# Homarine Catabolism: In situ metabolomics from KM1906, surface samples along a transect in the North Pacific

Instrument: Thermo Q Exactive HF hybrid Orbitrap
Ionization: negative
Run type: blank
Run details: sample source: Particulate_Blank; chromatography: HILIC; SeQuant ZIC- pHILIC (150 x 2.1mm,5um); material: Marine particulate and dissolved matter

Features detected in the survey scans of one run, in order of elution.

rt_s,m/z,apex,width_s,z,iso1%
53,168.050,9.9e4,51,-,-
53,298.914,6.6e4,7,-,-
53,123.996,4.9e4,9,-,-
55,91.029,2.2e5,7,-,-
55,120.056,1.5e5,6,-,-
55,82.029,1.0e5,8,-,-
55,123.055,9.6e4,37,-,-
55,227.107,9.6e4,17,-,-
55,105.045,8.0e4,6,-,-
55,111.019,6.5e4,12,-,-
55,171.066,4.5e4,15,-,-
56,339.904,7.2e4,8,-,-
56,192.911,6.2e4,12,-,-
57,114.935,1.7e5,14,-,-
57,276.932,6.8e4,7,-,-
57,100.039,6.5e4,6,-,-
57,76.990,5.1e4,6,-,-
57,252.884,3.7e4,7,-,-
58,165.019,6.8e4,4,-,-
58,312.172,6.3e4,7,-,-
61,474.286,7.3e4,10,-,-
61,148.112,1.5e5,22,-,-
61,63.961,9.1e4,16,-,-
61,292.192,9.1e4,43,-,-
61,61.027,6.2e4,16,-,-
62,212.018,2.0e5,17,-,-
62,227.103,1.7e5,20,-,-
62,283.638,9.7e4,215,-,-
62,187.097,8.7e4,16,-,-
63,211.278,2.0e5,11,-,-
63,61.036,6.6e4,15,-,-
64,74.993,2.8e5,16,-,-
64,212.876,1.9e5,21,-,-
65,121.051,7.1e4,9,-,-
66,212.240,3.1e5,10,-,-
66,88.003,7.9e4,14,-,-
67,112.998,1.5e5,20,-,-
67,99.019,6.5e4,8,-,-
68,135.035,9.4e4,27,-,-
69,61.115,1.4e5,36,-,-
